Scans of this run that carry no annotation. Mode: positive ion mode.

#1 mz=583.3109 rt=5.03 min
dominant [> 20 %]: m/z 583.310 / 395.203
intermediate [5–20 %]: m/z 409.216 / 581.335 / 580.340 / 437.206 / 263.098 / 101.065 / 369.225 / 125.098 / 195.161 / 481.271 / 580.461 / 396.111

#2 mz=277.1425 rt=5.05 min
dominant [> 20 %]: m/z 277.140
intermediate [5–20 %]: m/z 175.155 / 110.110 / 251.065 / 233.190 / 163.111 / 240.952 / 135.081 / 145.103 / 234.109 / 211.197 / 235.170 / 260.168 / 173.007

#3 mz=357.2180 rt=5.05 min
dominant [> 20 %]: m/z 139.050 / 219.173 / 355.294 / 121.045 / 151.148 / 220.180 / 255.054 / 133.093 / 170.074 / 263.110 / 113.057 / 193.086 / 341.179 / 149.093

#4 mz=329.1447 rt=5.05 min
dominant [> 20 %]: m/z 329.142 / 275.079 / 174.989 / 311.218 / 98.984 / 157.098 / 294.281
intermediate [5–20 %]: m/z 291.198 / 173.069 / 183.100 / 194.999 / 119.086 / 209.186 / 202.072

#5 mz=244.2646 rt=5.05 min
dominant [> 20 %]: m/z 244.262
intermediate [5–20 %]: m/z 160.090 / 197.150 / 172.866 / 207.130 / 203.136 / 185.174
minor [≤ 5 %]: m/z 226.262

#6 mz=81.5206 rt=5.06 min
dominant [> 20 %]: m/z 79.018

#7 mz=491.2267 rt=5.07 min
dominant [> 20 %]: m/z 491.225
intermediate [5–20 %]: m/z 489.273 / 488.297 / 284.086 / 489.304 / 269.139 / 175.152 / 244.129
minor [≤ 5 %]: m/z 474.353 / 249.111 / 465.853 / 453.280 / 391.092 / 401.224

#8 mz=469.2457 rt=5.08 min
dominant [> 20 %]: m/z 469.244 / 467.269 / 233.107 / 395.170 / 207.107 / 243.138 / 120.085 / 163.075 / 293.212 / 145.045 / 347.362 / 376.256 / 263.169 / 247.226

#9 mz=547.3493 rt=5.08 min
dominant [> 20 %]: m/z 547.346
intermediate [5–20 %]: m/z 545.324 / 371.250 / 529.330 / 525.638 / 111.091 / 527.990 / 336.083 / 175.134 / 179.096 / 544.317 / 408.199 / 491.245 / 83.085

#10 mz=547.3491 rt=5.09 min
dominant [> 20 %]: m/z 547.346 / 387.235
intermediate [5–20 %]: m/z 245.140 / 359.248 / 255.830 / 221.106 / 511.343 / 545.305 / 336.864 / 429.281 / 172.089 / 528.285 / 138.093 / 363.165

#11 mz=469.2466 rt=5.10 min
dominant [> 20 %]: m/z 207.098 / 467.279 / 263.175 / 251.106 / 107.082 / 202.111 / 205.121 / 437.967 / 280.152 / 433.236 / 460.200 / 466.270 / 145.048 / 179.101

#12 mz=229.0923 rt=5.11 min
dominant [> 20 %]: m/z 229.093
intermediate [5–20 %]: m/z 203.017 / 220.081 / 216.098 / 211.049 / 87.042 / 109.099 / 107.088 / 221.092 / 193.158 / 95.082 / 147.987 / 137.101 / 204.025

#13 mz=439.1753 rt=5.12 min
dominant [> 20 %]: m/z 439.174
intermediate [5–20 %]: m/z 437.243 / 423.301 / 208.151 / 423.704
minor [≤ 5 %]: m/z 106.073 / 401.005 / 423.196 / 272.126 / 238.071 / 287.103 / 223.094 / 289.181 / 407.255

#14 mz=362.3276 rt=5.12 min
dominant [> 20 %]: m/z 362.325
intermediate [5–20 %]: m/z 229.097 / 120.100 / 347.225 / 243.076 / 149.095 / 249.155 / 271.191 / 318.299 / 340.152 / 345.244 / 355.203 / 201.153 / 189.086

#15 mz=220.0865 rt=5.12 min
dominant [> 20 %]: m/z 181.067 / 212.100 / 193.128 / 87.024 / 194.108 / 133.047 / 209.104 / 97.989 / 122.034 / 161.092 / 208.125 / 147.117 / 185.012 / 185.117

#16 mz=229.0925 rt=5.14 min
dominant [> 20 %]: m/z 229.090 / 203.017 / 202.063
intermediate [5–20 %]: m/z 219.060 / 220.072 / 208.125 / 129.977 / 140.009 / 166.999 / 85.102 / 168.103 / 112.120 / 196.135 / 111.083

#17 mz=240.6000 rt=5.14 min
dominant [> 20 %]: m/z 229.092
intermediate [5–20 %]: m/z 230.093 / 220.085
minor [≤ 5 %]: m/z 107.085

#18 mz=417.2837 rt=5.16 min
dominant [> 20 %]: m/z 417.281
intermediate [5–20 %]: m/z 401.221 / 201.112 / 129.056
minor [≤ 5 %]: m/z 111.044 / 202.114 / 183.104 / 415.241 / 207.070 / 402.225 / 385.109 / 272.165 / 303.171 / 218.125

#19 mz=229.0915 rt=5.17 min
dominant [> 20 %]: m/z 229.092 / 186.956 / 163.943 / 193.150 / 183.022 / 117.962 / 178.123 / 108.083 / 101.057 / 147.989 / 218.996 / 197.181 / 189.125 / 172.989

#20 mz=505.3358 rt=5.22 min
dominant [> 20 %]: m/z 505.333
intermediate [5–20 %]: m/z 503.345 / 205.114 / 317.174 / 257.162 / 199.145 / 157.100 / 127.078 / 355.199 / 233.121 / 243.182 / 286.130 / 500.597 / 327.197

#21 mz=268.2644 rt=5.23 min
dominant [> 20 %]: m/z 268.262
intermediate [5–20 %]: m/z 249.133 / 199.067 / 257.134 / 109.105 / 212.207 / 142.091 / 132.992 / 165.128 / 250.117 / 149.095 / 193.073 / 197.014 / 163.114

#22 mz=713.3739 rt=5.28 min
dominant [> 20 %]: m/z 713.370
intermediate [5–20 %]: m/z 710.486 / 641.327 / 711.426
minor [≤ 5 %]: m/z 710.355 / 710.465 / 641.291 / 295.147 / 178.062 / 643.324 / 642.670 / 710.424 / 292.197 / 485.322

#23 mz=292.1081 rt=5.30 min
dominant [> 20 %]: m/z 292.107
intermediate [5–20 %]: m/z 217.107 / 256.082 / 240.128 / 203.029 / 251.065 / 202.077 / 185.014 / 155.074 / 192.136 / 239.052 / 219.096 / 166.995 / 213.093

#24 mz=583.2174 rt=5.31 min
dominant [> 20 %]: m/z 583.217 / 581.297 / 133.083 / 581.350 / 575.303 / 474.284
intermediate [5–20 %]: m/z 177.117 / 195.074 / 459.266 / 319.225 / 580.182 / 580.351 / 477.036 / 283.024

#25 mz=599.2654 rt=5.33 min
dominant [> 20 %]: m/z 311.128 / 599.266 / 227.127 / 567.301 / 597.357 / 585.328 / 171.103 / 153.093 / 415.236 / 579.309 / 211.090
intermediate [5–20 %]: m/z 554.402 / 397.228 / 597.011

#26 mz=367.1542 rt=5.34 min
dominant [> 20 %]: m/z 367.152
intermediate [5–20 %]: m/z 166.974 / 245.149 / 365.199
minor [≤ 5 %]: m/z 183.170 / 253.049 / 133.095 / 273.121 / 110.106 / 346.169 / 79.050 / 151.109 / 184.198 / 115.083

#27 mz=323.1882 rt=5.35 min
dominant [> 20 %]: m/z 183.175 / 95.085 / 184.176
intermediate [5–20 %]: m/z 85.099 / 109.100 / 176.082 / 161.062 / 250.101 / 278.183 / 321.655 / 151.073 / 107.048 / 105.072 / 303.168

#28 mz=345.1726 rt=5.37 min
dominant [> 20 %]: m/z 163.005 / 345.171
intermediate [5–20 %]: m/z 181.011 / 223.167 / 164.001 / 151.104 / 83.087 / 144.993 / 343.130 / 151.051 / 184.122 / 149.093 / 341.295 / 175.131

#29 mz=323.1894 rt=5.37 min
dominant [> 20 %]: m/z 183.174 / 321.205 / 85.101 / 184.180
intermediate [5–20 %]: m/z 109.098 / 95.087 / 243.107 / 85.118 / 107.051 / 110.108 / 124.118 / 139.072 / 83.091 / 117.083

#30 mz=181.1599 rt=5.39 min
dominant [> 20 %]: m/z 181.158 / 109.099 / 163.149 / 107.085 / 169.064
intermediate [5–20 %]: m/z 167.113 / 93.072 / 124.116 / 169.090 / 97.965 / 124.975 / 123.117 / 139.108 / 111.083

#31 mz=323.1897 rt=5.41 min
dominant [> 20 %]: m/z 183.174 / 95.084 / 83.084 / 184.175
intermediate [5–20 %]: m/z 272.070 / 321.198 / 196.048 / 135.121 / 144.146 / 323.185 / 97.097 / 99.113 / 81.064 / 137.097

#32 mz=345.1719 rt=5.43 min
dominant [> 20 %]: m/z 163.005 / 345.170
intermediate [5–20 %]: m/z 181.015 / 164.006 / 96.060 / 134.093 / 240.228 / 255.229 / 343.243 / 343.130 / 95.087 / 155.111 / 309.246 / 189.051

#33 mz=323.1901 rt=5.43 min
dominant [> 20 %]: m/z 109.099 / 183.174 / 309.227 / 165.160 / 99.115 / 123.116 / 307.152 / 79.057 / 161.099 / 175.073 / 315.173 / 113.131 / 176.081 / 201.127

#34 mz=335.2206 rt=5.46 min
dominant [> 20 %]: m/z 335.218 / 155.106 / 293.133 / 258.140 / 295.199 / 236.129 / 319.250 / 316.287 / 197.072 / 333.212 / 276.205 / 293.168 / 318.194 / 330.155

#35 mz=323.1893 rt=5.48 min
dominant [> 20 %]: m/z 183.174 / 184.179 / 109.098
intermediate [5–20 %]: m/z 189.067 / 321.256 / 245.147 / 184.090 / 137.062 / 183.111 / 167.000 / 132.034 / 121.066 / 161.094 / 85.100

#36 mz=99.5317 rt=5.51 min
dominant [> 20 %]: m/z 79.020 / 88.027 / 82.025

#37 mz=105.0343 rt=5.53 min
dominant [> 20 %]: m/z 105.034
intermediate [5–20 %]: m/z 76.916 / 95.051 / 80.887 / 77.037

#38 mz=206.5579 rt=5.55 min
dominant [> 20 %]: m/z 105.035 / 195.045 / 197.014 / 204.059
intermediate [5–20 %]: m/z 186.066 / 203.145 / 77.039 / 186.034 / 164.081 / 163.088 / 160.990 / 196.048 / 196.975 / 95.050

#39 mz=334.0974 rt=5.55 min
dominant [> 20 %]: m/z 149.060 / 334.096 / 150.064
intermediate [5–20 %]: m/z 324.756 / 325.664 / 312.684 / 267.051 / 315.114 / 105.031 / 161.187 / 258.108 / 184.985 / 215.029 / 269.218

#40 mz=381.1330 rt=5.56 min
dominant [> 20 %]: m/z 381.133 / 379.250
intermediate [5–20 %]: m/z 260.114 / 378.897 / 93.072 / 361.661 / 130.059 / 155.091 / 328.165 / 356.295 / 125.096 / 263.081 / 358.673 / 365.714

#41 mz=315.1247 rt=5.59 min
dominant [> 20 %]: m/z 149.061
intermediate [5–20 %]: m/z 150.063 / 105.033

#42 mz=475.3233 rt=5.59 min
dominant [> 20 %]: m/z 475.323
intermediate [5–20 %]: m/z 473.257 / 287.196 / 473.346 / 287.215 / 428.193 / 223.088 / 468.214 / 171.099 / 300.153 / 123.080 / 189.146 / 295.250 / 228.131

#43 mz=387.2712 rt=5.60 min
dominant [> 20 %]: m/z 387.270 / 345.186 / 227.124 / 231.128 / 99.046 / 246.170 / 125.098 / 143.108 / 171.104 / 245.142 / 109.105 / 293.232 / 199.114 / 149.064

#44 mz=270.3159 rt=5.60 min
dominant [> 20 %]: m/z 270.315 / 248.176 / 230.227 / 173.091 / 243.107
intermediate [5–20 %]: m/z 216.113 / 235.210 / 123.083 / 251.191 / 158.187 / 125.071
minor [≤ 5 %]: m/z 187.094

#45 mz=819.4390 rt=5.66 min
dominant [> 20 %]: m/z 201.114 / 129.053 / 329.157 / 183.102 / 729.370 / 401.217 / 730.366 / 819.427 / 111.043 / 601.326 / 255.152 / 419.227 / 184.102 / 629.330

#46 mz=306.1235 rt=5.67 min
dominant [> 20 %]: m/z 306.123 / 173.084 / 257.069 / 155.072 / 147.037 / 167.014 / 196.065
intermediate [5–20 %]: m/z 163.114 / 239.053 / 177.094 / 248.104 / 180.064 / 123.019 / 215.093

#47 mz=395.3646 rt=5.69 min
dominant [> 20 %]: m/z 395.363 / 377.353 / 198.187 / 197.202
intermediate [5–20 %]: m/z 393.224 / 378.349 / 357.151 / 201.116 / 104.110 / 263.101 / 367.166 / 93.068 / 192.990 / 225.114

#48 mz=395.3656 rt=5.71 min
dominant [> 20 %]: m/z 395.364 / 355.148 / 357.147
intermediate [5–20 %]: m/z 393.217 / 377.357 / 197.199 / 378.359 / 337.105 / 181.121 / 301.168 / 101.061 / 341.247 / 364.654 / 201.125

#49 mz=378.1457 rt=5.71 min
dominant [> 20 %]: m/z 173.080 / 253.221 / 133.084 / 311.183 / 164.106 / 228.083 / 307.148 / 213.168 / 292.106 / 157.095 / 371.200 / 350.191 / 109.068 / 339.165

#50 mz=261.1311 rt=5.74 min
dominant [> 20 %]: m/z 261.129 / 125.093 / 203.185
intermediate [5–20 %]: m/z 215.172 / 119.088 / 145.963 / 211.096 / 207.113 / 215.017 / 220.938 / 122.019 / 203.148 / 259.210 / 169.010

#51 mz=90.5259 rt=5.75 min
dominant [> 20 %]: m/z 88.024 / 79.016

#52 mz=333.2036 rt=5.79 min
dominant [> 20 %]: m/z 333.202 / 253.209
intermediate [5–20 %]: m/z 125.098 / 311.699 / 244.113 / 313.184 / 295.152 / 291.161 / 294.203 / 299.165 / 149.056 / 254.206 / 267.171 / 241.236

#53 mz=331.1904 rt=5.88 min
dominant [> 20 %]: m/z 289.156 / 331.192
intermediate [5–20 %]: m/z 290.161 / 307.164 / 178.039 / 110.106 / 312.258 / 229.118 / 301.168 / 310.061 / 266.934 / 234.819 / 133.100 / 183.138

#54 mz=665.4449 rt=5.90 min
dominant [> 20 %]: m/z 665.445
intermediate [5–20 %]: m/z 399.176 / 663.374 / 663.422 / 100.085 / 279.240 / 342.193 / 663.645 / 645.125 / 277.218 / 663.339 / 305.174 / 233.139 / 323.184

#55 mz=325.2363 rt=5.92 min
dominant [> 20 %]: m/z 325.234
intermediate [5–20 %]: m/z 273.160 / 229.090 / 249.136 / 248.932 / 307.305 / 266.099 / 267.259 / 92.055 / 285.283 / 228.091 / 287.852 / 97.103 / 187.028

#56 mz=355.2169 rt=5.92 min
dominant [> 20 %]: m/z 296.291 / 107.070 / 89.060 / 245.228 / 108.076 / 236.114 / 187.025 / 229.093 / 339.188 / 77.047 / 282.227 / 90.059 / 109.104 / 136.927

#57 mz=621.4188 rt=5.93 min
dominant [> 20 %]: m/z 621.416
intermediate [5–20 %]: m/z 293.206 / 349.069 / 457.208 / 318.248 / 457.753 / 619.864 / 266.160 / 555.086 / 605.337 / 515.747 / 282.194 / 619.315 / 177.096

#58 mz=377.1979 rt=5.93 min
dominant [> 20 %]: m/z 297.240
intermediate [5–20 %]: m/z 239.148 / 375.228 / 273.147 / 344.209 / 298.243 / 356.074 / 285.066 / 127.114 / 297.171 / 255.150 / 245.063 / 338.195 / 85.030

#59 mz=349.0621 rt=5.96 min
dominant [> 20 %]: m/z 349.064 / 347.124
intermediate [5–20 %]: m/z 197.092 / 275.167 / 267.233 / 341.236 / 290.177 / 309.220 / 307.239 / 330.177
minor [≤ 5 %]: m/z 195.119 / 317.694 / 184.893 / 205.198

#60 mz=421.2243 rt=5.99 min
dominant [> 20 %]: m/z 341.268 / 342.268
intermediate [5–20 %]: m/z 421.219 / 341.311 / 390.238 / 293.134
minor [≤ 5 %]: m/z 237.124 / 157.990 / 195.144 / 322.310 / 341.357

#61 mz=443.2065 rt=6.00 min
dominant [> 20 %]: m/z 443.205
intermediate [5–20 %]: m/z 363.310 / 364.310 / 363.246 / 133.085
minor [≤ 5 %]: m/z 107.088 / 128.022 / 409.350 / 428.679 / 273.169 / 195.126 / 419.177 / 420.224 / 316.861

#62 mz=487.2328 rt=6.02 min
dominant [> 20 %]: m/z 487.230
intermediate [5–20 %]: m/z 383.159 / 419.175 / 142.941 / 407.342 / 424.179 / 408.345 / 443.198 / 460.205
minor [≤ 5 %]: m/z 133.086 / 227.125 / 442.197 / 401.161 / 367.281

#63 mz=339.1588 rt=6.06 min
dominant [> 20 %]: m/z 339.157 / 142.941
intermediate [5–20 %]: m/z 185.096 / 282.271 / 91.052 / 211.177 / 314.270 / 107.051 / 149.098 / 249.189 / 217.191 / 296.315 / 329.230 / 281.296

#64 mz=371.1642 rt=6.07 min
dominant [> 20 %]: m/z 371.164 / 353.272
intermediate [5–20 %]: m/z 221.080 / 263.143 / 279.237 / 326.164 / 351.149 / 284.167 / 288.153 / 350.199 / 300.154 / 253.075 / 309.136 / 139.075

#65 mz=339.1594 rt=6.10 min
dominant [> 20 %]: m/z 339.159 / 142.937
intermediate [5–20 %]: m/z 308.140 / 293.280 / 155.143 / 235.158 / 129.089 / 105.067 / 89.065 / 181.126 / 137.057 / 321.201 / 133.102 / 257.223

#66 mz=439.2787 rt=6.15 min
dominant [> 20 %]: m/z 439.278
intermediate [5–20 %]: m/z 227.203
minor [≤ 5 %]: m/z 89.060 / 133.084 / 437.250 / 228.221 / 177.108 / 429.760 / 343.208 / 155.106 / 256.149 / 298.168 / 137.032 / 277.193

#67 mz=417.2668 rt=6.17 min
dominant [> 20 %]: m/z 417.264
intermediate [5–20 %]: m/z 227.196
minor [≤ 5 %]: m/z 183.176 / 108.083 / 379.207 / 294.174 / 297.285 / 373.743 / 321.198 / 394.223 / 414.759 / 134.091 / 265.152 / 318.198

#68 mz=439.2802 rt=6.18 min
dominant [> 20 %]: m/z 439.277 / 227.201
intermediate [5–20 %]: m/z 407.744 / 433.257 / 321.201 / 106.073 / 220.152 / 437.278 / 253.192 / 97.101 / 407.226 / 415.719 / 317.159 / 395.247

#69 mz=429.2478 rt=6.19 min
dominant [> 20 %]: m/z 429.247 / 227.200
intermediate [5–20 %]: m/z 395.247 / 89.061 / 228.202 / 133.085 / 427.103 / 144.073 / 219.127 / 396.252
minor [≤ 5 %]: m/z 188.105 / 265.181 / 210.110 / 110.026

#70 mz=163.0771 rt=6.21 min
dominant [> 20 %]: m/z 163.075 / 105.034
intermediate [5–20 %]: m/z 106.037
minor [≤ 5 %]: m/z 161.132 / 147.073 / 91.048 / 121.040 / 106.870

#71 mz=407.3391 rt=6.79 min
dominant [> 20 %]: m/z 407.334 / 405.255 / 325.268 / 177.109 / 348.341 / 341.271 / 177.139 / 133.079 / 89.058 / 113.133 / 259.081 / 346.710 / 85.100 / 195.119

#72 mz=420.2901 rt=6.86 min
dominant [> 20 %]: m/z 239.148 / 188.109 / 133.085 / 89.060 / 195.124 / 387.752 / 232.125 / 177.116 / 166.089 / 387.255 / 351.249 / 180.989 / 329.693 / 329.185

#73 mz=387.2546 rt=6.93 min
dominant [> 20 %]: m/z 387.251 / 385.291
intermediate [5–20 %]: m/z 89.061 / 177.117 / 102.065 / 345.288 / 339.346 / 265.148 / 348.691 / 175.097 / 385.363 / 333.203 / 133.089 / 167.203

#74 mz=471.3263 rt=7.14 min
dominant [> 20 %]: m/z 471.329 / 89.062 / 468.789 / 210.117
intermediate [5–20 %]: m/z 373.214 / 232.127 / 377.206 / 188.101 / 144.076 / 289.164 / 177.110 / 199.126 / 378.212 / 286.716

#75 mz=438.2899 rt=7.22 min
dominant [> 20 %]: m/z 438.287
minor [≤ 5 %]: m/z 239.148 / 199.122 / 177.113 / 435.783 / 287.150 / 146.085 / 165.128 / 168.105 / 178.141 / 307.264 / 210.119 / 340.208 / 265.168

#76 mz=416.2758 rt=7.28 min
dominant [> 20 %]: m/z 416.276 / 414.328
intermediate [5–20 %]: m/z 150.128 / 133.086 / 307.131 / 372.249 / 228.128 / 357.311 / 328.260 / 89.056 / 131.089 / 318.696 / 290.164 / 339.287

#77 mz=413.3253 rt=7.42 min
dominant [> 20 %]: m/z 413.325
intermediate [5–20 %]: m/z 411.221 / 377.336 / 205.195 / 143.089 / 395.358 / 411.306 / 80.948 / 396.368 / 341.678 / 162.139 / 163.109 / 411.370 / 97.065

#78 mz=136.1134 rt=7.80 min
dominant [> 20 %]: m/z 136.113
intermediate [5–20 %]: m/z 121.090
minor [≤ 5 %]: m/z 120.079

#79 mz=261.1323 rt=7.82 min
dominant [> 20 %]: m/z 261.131
intermediate [5–20 %]: m/z 259.257 / 95.085 / 173.038 / 238.001
minor [≤ 5 %]: m/z 251.134

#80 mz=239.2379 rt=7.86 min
dominant [> 20 %]: m/z 109.103 / 97.107 / 83.087 / 85.102 / 98.104 / 123.119 / 86.107 / 110.104 / 137.134 / 111.119 / 222.179 / 125.131 / 97.093 / 112.122

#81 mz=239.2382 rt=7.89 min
dominant [> 20 %]: m/z 111.121 / 85.111 / 81.069 / 221.227 / 113.140 / 109.104 / 155.175 / 181.164 / 239.240 / 99.088 / 158.977 / 83.087 / 95.082 / 125.093

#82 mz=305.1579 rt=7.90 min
dominant [> 20 %]: m/z 305.157
intermediate [5–20 %]: m/z 109.103 / 222.185 / 211.883 / 271.955
minor [≤ 5 %]: m/z 261.119 / 153.951

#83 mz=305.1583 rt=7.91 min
dominant [> 20 %]: m/z 305.157
intermediate [5–20 %]: m/z 129.991 / 263.152 / 264.908 / 303.233
minor [≤ 5 %]: m/z 105.979 / 130.079

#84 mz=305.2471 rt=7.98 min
dominant [> 20 %]: m/z 305.246 / 289.214 / 289.032 / 275.194 / 261.151 / 274.122 / 278.701 / 212.236
intermediate [5–20 %]: m/z 302.759

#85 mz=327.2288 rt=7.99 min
dominant [> 20 %]: m/z 327.227 / 289.153
intermediate [5–20 %]: m/z 128.919 / 299.255 / 284.286 / 307.263 / 309.307 / 163.152 / 150.135 / 248.257 / 137.134 / 287.143 / 288.930 / 107.047

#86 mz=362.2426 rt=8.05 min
dominant [> 20 %]: m/z 362.241
intermediate [5–20 %]: m/z 226.949 / 158.966 / 155.178 / 342.319 / 227.953 / 286.281 / 323.214 / 90.978 / 174.984 / 109.108 / 360.357 / 249.036 / 360.141

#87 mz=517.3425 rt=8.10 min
dominant [> 20 %]: m/z 517.340 / 515.385
intermediate [5–20 %]: m/z 515.318 / 515.809 / 223.031 / 417.772 / 199.120 / 262.149 / 415.282 / 315.233 / 331.211 / 286.136 / 475.194 / 210.122

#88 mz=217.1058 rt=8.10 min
dominant [> 20 %]: m/z 217.105
intermediate [5–20 %]: m/z 107.965 / 175.983
minor [≤ 5 %]: m/z 148.105 / 107.102

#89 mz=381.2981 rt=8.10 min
dominant [> 20 %]: m/z 381.298 / 338.341 / 321.313 / 315.230
intermediate [5–20 %]: m/z 219.213 / 296.338 / 307.183 / 173.135 / 222.060 / 86.098 / 90.057 / 100.122 / 111.119 / 127.116

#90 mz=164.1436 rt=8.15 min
dominant [> 20 %]: m/z 164.146
intermediate [5–20 %]: m/z 122.055 / 135.105 / 95.095

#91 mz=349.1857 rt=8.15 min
dominant [> 20 %]: m/z 349.186
intermediate [5–20 %]: m/z 249.117 / 141.980 / 322.319 / 282.271 / 109.106 / 280.882 / 347.189 / 321.320 / 97.097 / 333.309 / 294.242 / 129.984 / 306.281

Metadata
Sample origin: Homo sapiens
Instrument: maXis
Run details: material: phone surface swab; time: 4 months after first collection (Time2); method: maXis Impact, ESI positive; extract: ethanol-water (1:1)
Dataset: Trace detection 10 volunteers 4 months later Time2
